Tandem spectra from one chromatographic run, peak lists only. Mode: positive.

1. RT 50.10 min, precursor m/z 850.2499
mz_array: [184.0648,267.0519,281.1392,341.0295,355.0946,371.1024,429.1206,445.2190,503.1180,519.1678,577.1545,665.6527,813.9365,815.1512]
intensity_array: [4,4,13,7,55,18,13,19,19,9,11,4,4,100]

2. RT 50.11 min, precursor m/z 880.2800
mz_array: [281.2176,283.2169,355.1320,356.1392,357.0603,371.1758,429.0846,431.1840,445.1306,505.1310,578.4323,816.5721,817.3223,820.6733]
intensity_array: [25,23,100,42,52,39,44,23,22,30,29,27,86,35]

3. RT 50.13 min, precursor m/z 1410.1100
mz_array: [686.7406,703.6285,704.6323,706.5881,707.5602,717.6354,718.6440,720.5874,721.6521,809.8665,889.6672,890.6407,891.5305,1351.1047]
intensity_array: [3,62,63,77,71,4,4,8,9,2,86,100,3,3]

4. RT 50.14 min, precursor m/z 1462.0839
mz_array: [706.5981,707.5746,708.3857,720.6370,721.6246,756.6034,757.5968,770.5974,771.6000,889.6399,890.6907,939.6970,940.6505,1404.1514]
intensity_array: [81,72,2,13,11,86,100,12,13,4,5,5,8,10]

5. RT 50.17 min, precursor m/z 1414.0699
mz_array: [706.5499,707.5671,708.5615,709.5425,720.6075,721.5811,722.6361,792.7319,831.6205,889.6764,890.5885,891.6162,1355.0262]
intensity_array: [58,100,58,2,8,16,9,2,1,3,7,6,6]

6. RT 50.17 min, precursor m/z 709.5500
mz_array: [124.9999,184.0733,185.0769,186.0777,187.0810]
intensity_array: [4,100,37,30,4]

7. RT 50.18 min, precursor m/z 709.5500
mz_array: [183.9809,185.0000,186.0034,187.0085]
intensity_array: [100,43,36,5]

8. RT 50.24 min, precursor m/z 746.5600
mz_array: [184.0553,185.0450,186.0110,264.2162,362.2520,363.1232,385.3028,386.2910,605.6044,622.7033,686.6108,687.4874,728.5701,729.6189]
intensity_array: [100,26,8,3,90,3,34,4,5,3,2,16,25,2]

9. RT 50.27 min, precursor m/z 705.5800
mz_array: [97.8776,132.1138,184.0731,185.0769,186.0784,236.0608,341.0173,385.4511,648.7896,666.6617]
intensity_array: [6,6,100,24,8,5,7,7,7,7]

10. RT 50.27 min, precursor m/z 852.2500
mz_array: [355.1832,356.1698,357.0722,371.1301,373.1583,429.2324,445.1471,447.1693,504.1114,505.1506,667.6321,793.4402,816.0756,817.1682]
intensity_array: [24,11,24,7,11,7,8,9,7,11,8,20,13,100]

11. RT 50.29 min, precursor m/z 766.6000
mz_array: [184.0063,496.3948,583.5389,623.6215,624.5510,625.5853,626.7098,706.9037,707.5402,708.5914,721.5822,728.6766,748.5369,749.5332]
intensity_array: [58,5,19,6,12,100,2,5,88,20,2,2,16,4]

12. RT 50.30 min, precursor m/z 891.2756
mz_array: [184.1006,624.1986,705.5400,706.6224,707.6080,708.6174,721.6833,722.5691,728.6729,729.6699,831.0718,831.7384,872.7517,873.7717]
intensity_array: [5,3,3,28,100,49,8,4,7,7,3,6,9,9]

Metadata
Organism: Mus musculus
Acquired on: LTQ Orbitrap Velos
Study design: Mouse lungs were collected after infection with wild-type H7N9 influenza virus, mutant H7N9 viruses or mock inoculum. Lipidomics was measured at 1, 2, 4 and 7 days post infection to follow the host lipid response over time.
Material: lung
Time: 7 days
Method: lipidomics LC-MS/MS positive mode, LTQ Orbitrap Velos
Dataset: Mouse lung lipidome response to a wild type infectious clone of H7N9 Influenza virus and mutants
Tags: omics, lipidomics, H7N9
MassIVE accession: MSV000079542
